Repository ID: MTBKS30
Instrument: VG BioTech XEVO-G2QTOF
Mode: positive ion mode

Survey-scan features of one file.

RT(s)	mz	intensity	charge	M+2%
253	835.296	5.2e2	-	-
254	465.099	5.9e2	-	-
254	163.114	3.7e2	-	-
254	175.148	6.9e2	-	-
254	233.115	5.4e2	-	-
254	304.052	5.4e2	-	-
254	625.179	7.6e2	1	-
254	163.110	4.6e2	-	-
254	553.102	4.2e2	-	-
254	636.245	3.7e2	-	-
254	465.094	3.6e2	-	-
254	301.032	6.0e2	-	-
254	834.266	4.9e2	-	-
254	317.068	3.8e2	-	-
254	414.236	3.7e2	-	-
255	652.244	3.8e2	-	-
255	130.966	3.5e2	-	-
255	186.954	3.3e2	-	-
255	705.239	3.3e2	-	-
255	233.117	5.6e2	-	-
255	435.168	3.3e2	-	-
255	158.006	4.9e2	-	-
255	163.038	8.3e2	-	-
255	128.950	3.2e2	-	-
256	304.056	3.6e2	-	-
256	552.103	7.7e2	-	-
256	451.109	3.6e2	-	-
256	207.138	3.3e2	-	-
256	287.056	7.0e2	-	-
256	611.172	5.0e2	-	-
257	291.101	3.5e2	-	-
257	501.210	3.2e2	-	-
257	191.144	4.2e2	-	-
257	493.190	4.4e2	-	-
257	186.955	3.5e2	-	-
257	611.165	8.6e2	-	-
257	581.205	8.0e2	1	-
257	197.115	6.3e2	-	-
257	629.167	5.9e2	-	-
257	629.176	7.7e2	1	-
257	530.210	5.2e2	-	-
257	287.059	5.8e2	-	-
257	501.212	4.5e2	1	-
257	493.181	4.0e2	-	-
257	581.197	6.0e2	-	-
257	191.141	5.1e2	-	-
257	251.127	3.3e2	1	-
258	580.192	7.7e2	-	-
258	151.111	5.6e2	-	-
258	494.188	3.3e2	-	-
258	511.200	5.3e2	-	-
258	547.218	3.6e2	-	-
258	450.097	3.4e2	-	-
258	233.116	3.9e2	-	-
258	591.149	3.3e2	-	-
258	372.207	4.1e2	-	-
258	842.364	4.0e2	-	-
258	501.217	3.6e2	-	-
258	629.195	3.5e2	-	-
258	529.195	6.2e2	-	-
258	210.155	6.0e2	-	-
259	511.190	5.6e2	-	-
259	530.199	3.9e2	-	-
259	158.956	5.9e2	-	-
259	255.155	3.3e2	-	-
259	655.178	7.5e2	-	-
259	679.301	4.5e2	-	-
259	340.152	7.5e2	2	-
259	655.164	9.0e2	-	-
259	340.150	6.4e2	-	-
260	611.169	4.3e2	-	-
260	565.170	3.9e2	-	-
260	637.159	9.1e2	1	-
260	650.224	6.1e2	1	-
260	511.201	4.6e2	-	-
260	610.182	6.0e2	-	-
260	679.294	3.7e2	-	-
260	581.209	3.3e2	-	-
260	628.189	4.4e2	-	-
260	416.269	3.5e2	-	-
261	186.957	3.6e2	-	-
261	511.195	7.9e2	-	-
261	484.197	4.6e2	-	-
262	173.131	4.6e2	-	-
262	416.262	9.0e2	1	-
262	424.124	4.1e2	-	-
262	149.132	8.9e2	-	-
262	424.117	4.0e2	-	-
262	406.141	3.5e2	-	-
263	582.205	5.1e2	-	-
263	405.125	5.6e2	-	-
263	563.196	5.9e2	1	-
263	173.132	4.5e2	-	-
263	627.169	4.3e2	-	-
263	582.213	3.8e2	-	-
263	563.204	3.5e2	-	-
263	153.126	3.5e2	-	-
263	130.964	3.5e2	-	-
264	372.207	3.4e2	-	-
264	149.133	3.6e2	-	-
264	563.192	4.3e2	-	-
264	595.166	4.1e2	-	-
264	130.006	4.6e2	-	-
264	375.237	3.9e2	-	-
265	128.950	3.5e2	-	-
265	163.034	4.0e2	-	-
265	318.071	8.1e2	-	-
265	595.155	3.7e2	-	-
265	210.158	4.0e2	-	-
265	606.268	3.9e2	-	-
265	787.203	3.2e2	-	-
265	579.186	7.8e2	-	-
265	651.217	5.2e2	-	-
265	375.235	4.4e2	-	-
265	186.956	3.6e2	-	-
265	469.146	3.5e2	-	-
265	595.162	5.0e2	-	-
265	469.139	4.2e2	-	-
265	744.949	3.2e2	-	-
266	318.067	8.9e2	1	-
266	931.426	5.1e2	-	-
266	744.537	5.8e2	1	-
266	745.337	5.7e2	-	-
266	595.180	4.1e2	-	-
266	931.677	4.0e2	-	-
266	141.090	3.9e2	-	-
266	745.532	4.1e2	-	-
266	579.193	4.7e2	-	-
266	450.118	4.6e2	1	-
266	930.663	4.1e2	1	-
266	1019.416	3.3e2	-	-
266	651.219	6.2e2	-	-
266	416.260	6.0e2	-	-
266	835.265	3.5e2	-	-
266	111.020	7.3e2	-	-
266	931.179	6.7e2	-	-
266	251.128	3.7e2	-	-
266	112.017	3.4e2	-	-
267	745.139	9.3e2	-	-
267	409.161	9.1e2	-	-
267	931.411	3.8e2	-	-
267	210.157	6.7e2	-	-
267	834.265	5.5e2	-	-
267	499.200	5.4e2	-	-
267	745.350	3.7e2	-	-
267	371.209	6.4e2	1	-
267	110.019	5.0e2	-	-
267	930.653	4.8e2	-	-
267	251.129	3.8e2	-	-
267	620.949	3.4e2	-	-
267	930.681	5.4e2	1	-
267	834.298	3.8e2	-	-
267	233.118	3.2e2	-	-
267	744.930	8.2e2	-	-
267	130.966	3.9e2	-	-
267	287.056	3.9e2	-	-
267	651.209	3.2e2	-	-
268	930.912	7.1e2	-	-
268	409.165	4.2e2	-	-
268	586.244	5.4e2	-	-
268	931.168	4.0e2	-	-
268	930.408	3.8e2	-	-
268	606.282	5.1e2	-	-
268	609.174	4.7e2	-	-
268	588.273	4.5e2	-	-
268	930.927	3.4e2	-	-
268	169.977	4.0e2	-	-
268	565.220	3.5e2	-	-
268	605.273	6.0e2	-	-
269	535.107	6.0e2	1	-
269	211.122	4.5e2	2	-
269	588.248	5.0e2	-	-
269	610.161	3.4e2	-	-
269	605.261	8.4e2	-	-
269	220.127	5.2e2	-	-
269	293.625	4.4e2	-	-
269	219.119	8.7e2	-	-
269	606.266	8.4e2	-	-
269	272.063	5.4e2	-	-
269	605.250	6.2e2	-	-
269	588.262	7.2e2	-	-
269	294.633	6.8e2	-	-
269	272.069	3.9e2	-	-
270	583.219	3.3e2	-	-
270	835.283	4.3e2	-	-
270	186.954	3.4e2	-	-
270	273.075	6.0e2	-	-
270	678.231	4.6e2	-	-
270	678.244	5.3e2	-	-
270	632.195	4.6e2	1	-
271	606.279	5.9e2	-	-
271	273.079	4.2e2	-	-
271	637.241	7.5e2	-	-
271	112.019	3.6e2	-	-
271	163.145	3.3e2	-	-
271	835.279	3.6e2	-	-
271	606.269	4.3e2	-	-
271	210.156	5.8e2	-	-
271	660.241	4.0e2	-	-
272	353.195	3.2e2	-	-
272	210.157	8.0e2	-	-
272	834.263	4.2e2	-	-
272	225.595	3.2e2	-	-
272	135.080	6.7e2	-	-
272	1019.397	6.4e2	-	-
272	110.019	6.0e2	-	-
272	638.247	4.6e2	-	-
272	424.116	5.9e2	-	-
272	138.098	5.1e2	-	-
272	450.107	4.5e2	-	-
272	211.169	8.4e2	1	-
272	173.132	8.1e2	1	-
272	410.161	6.8e2	-	-
272	163.148	5.4e2	-	-
272	425.130	3.2e2	-	-
272	650.206	8.8e2	-	-
272	757.191	4.4e2	1	-
272	424.122	4.2e2	-	-
273	629.153	4.0e2	-	-
273	211.174	5.1e2	-	-
273	777.261	4.3e2	1	26
273	417.267	7.3e2	-	-
273	1018.398	6.1e2	1	-
273	163.035	3.6e2	-	-
273	637.253	8.3e2	-	-
273	650.219	7.4e2	-	-
273	817.220	4.2e2	1	-
273	757.205	4.1e2	-	-
274	629.152	4.0e2	1	-
274	287.052	4.4e2	-	-
275	163.038	5.6e2	-	-
275	834.279	5.4e2	-	-
275	678.240	3.7e2	-	-
275	817.216	3.4e2	-	-
275	253.142	4.8e2	-	-
275	705.231	8.6e2	-	-
275	449.096	3.6e2	-	-
275	130.967	5.0e2	-	-
276	535.106	8.2e2	-	-
276	110.020	4.7e2	-	-
276	705.251	3.9e2	-	-
276	648.201	5.7e2	-	-
276	303.087	4.6e2	-	-
276	130.006	3.4e2	-	-
277	303.082	3.7e2	-	-
277	650.241	3.4e2	-	-
278	588.261	4.6e2	-	-
278	119.085	6.0e2	-	-
278	128.952	4.0e2	-	-
278	186.955	3.6e2	-	-
278	423.109	3.2e2	-	-
278	163.038	5.6e2	-	-
278	191.140	3.8e2	-	-
278	251.129	3.4e2	-	-
279	629.153	3.5e2	-	-
279	110.020	4.4e2	-	-
279	233.116	4.2e2	-	-
279	777.249	4.9e2	1	-
279	158.002	8.5e2	-	-
280	635.215	4.4e2	-	-
280	191.143	8.6e2	-	-
280	303.048	3.8e2	-	-
280	130.007	3.6e2	-	-
280	169.976	5.1e2	-	-
281	590.278	5.8e2	-	-
282	514.284	3.6e2	-	-
282	606.278	3.4e2	-	-
283	636.242	7.4e2	-	-
283	545.200	5.4e2	-	-
283	173.155	3.4e2	-	-
283	633.212	4.7e2	-	-
283	175.146	3.5e2	-	-
283	450.107	3.8e2	-	-
283	163.038	5.9e2	-	-
284	620.245	5.7e2	-	-
284	834.279	3.6e2	1	31
284	186.956	3.4e2	-	-
284	527.193	6.0e2	-	-
284	620.254	5.6e2	1	-
284	545.207	4.6e2	-	-
284	175.148	3.9e2	-	-
285	457.201	5.4e2	-	-
285	209.153	4.6e2	-	-
285	690.232	4.8e2	-	-
285	463.119	4.3e2	-	-
285	509.178	3.8e2	-	-
285	643.162	4.4e2	-	-
285	633.219	7.0e2	1	-
285	439.196	3.4e2	1	-
286	191.144	7.9e2	-	-
286	565.208	7.7e2	1	-
286	211.123	3.8e2	-	-
286	560.391	4.5e2	-	-
286	820.272	3.7e2	-	-
286	634.230	9.2e2	-	-
286	565.216	7.5e2	-	-
287	509.175	4.0e2	-	-
287	630.212	3.8e2	-	-
287	1296.411	3.3e2	1	-
287	652.217	4.7e2	-	-
287	604.267	3.9e2	-	-
288	186.954	3.5e2	-	-
288	433.115	7.3e2	-	-
288	1295.393	3.5e2	-	-
288	634.217	4.0e2	-	-
288	560.380	3.4e2	-	-
288	130.967	4.2e2	-	-
288	761.245	4.9e2	1	-
288	560.390	3.3e2	-	-
288	359.142	3.3e2	-	-
288	634.235	6.7e2	1	-
288	632.205	3.4e2	-	-
288	663.253	7.9e2	1	-
288	449.118	3.7e2	-	-
288	835.252	3.7e2	-	-
289	661.240	6.2e2	-	-
289	631.210	3.7e2	-	-
289	604.258	4.7e2	-	-
289	186.956	3.8e2	-	-
289	836.275	3.6e2	-	-
289	761.255	5.5e2	1	-
290	631.198	3.2e2	-	-
290	691.207	3.5e2	-	-
290	449.098	3.4e2	-	-
290	163.037	5.3e2	-	-
290	630.189	4.9e2	-	-
290	543.763	3.6e2	2	-
290	835.307	3.5e2	-	-
291	662.268	5.7e2	-	-
291	691.231	5.6e2	-	-
291	509.183	3.6e2	-	-
291	565.209	4.2e2	-	-
292	563.410	4.7e2	-	-
292	191.141	3.3e2	-	-
292	110.021	4.9e2	-	-
292	553.259	4.2e2	-	-
292	836.281	3.7e2	-	-
292	527.188	3.9e2	-	-
292	553.240	6.5e2	-	-
292	808.319	4.8e2	-	-
292	602.235	3.3e2	1	-
292	553.247	8.2e2	-	-
292	630.201	7.4e2	-	-
292	207.064	5.8e2	-	-
293	130.966	3.7e2	-	-
293	651.196	3.7e2	-	-
293	207.064	5.8e2	-	-
293	651.216	5.3e2	1	-
293	484.276	3.8e2	-	-
294	449.102	3.8e2	-	-
294	359.278	5.8e2	-	-
294	501.207	3.8e2	-	-
294	778.258	5.0e2	-	-
294	323.258	3.3e2	-	-
294	483.199	5.8e2	1	-
294	651.206	3.4e2	-	-
294	553.256	4.3e2	-	-
294	609.159	8.6e2	1	-
294	130.007	3.7e2	-	-
294	609.168	7.0e2	1	-
295	511.202	4.6e2	-	-
295	484.274	4.1e2	-	-
295	440.204	3.6e2	-	-
295	449.107	5.2e2	-	-
295	511.193	4.9e2	-	-
295	130.965	3.5e2	-	-
296	209.153	5.8e2	-	-
296	549.128	3.3e2	-	-
296	611.176	3.2e2	-	-
296	133.100	6.7e2	-	-
296	650.224	3.2e2	1	-
296	581.209	4.7e2	-	-
296	209.156	3.9e2	-	-
296	629.190	3.8e2	-	-
296	458.206	3.2e2	-	-
296	618.248	5.2e2	-	-
296	495.163	4.3e2	-	-
296	192.147	4.1e2	-	-
296	618.232	6.8e2	-	-
297	449.101	4.2e2	-	-
297	110.020	5.1e2	-	-
297	209.148	3.4e2	-	-
297	648.221	6.8e2	-	-
297	655.178	5.6e2	-	-
298	449.108	5.1e2	-	-
298	834.283	4.1e2	-	-
298	130.967	4.4e2	-	-
298	835.284	3.4e2	-	-
299	834.268	5.4e2	-	-
299	112.018	4.0e2	-	-
299	449.100	3.4e2	-	-
299	186.956	3.9e2	-	-
299	622.248	5.6e2	-	-
300	622.257	3.6e2	-	-
300	449.106	5.0e2	-	-
300	648.204	3.7e2	1	-
300	130.010	3.5e2	-	-
301	111.020	8.4e2	-	-
301	628.182	3.2e2	-	-
301	449.108	5.6e2	-	-
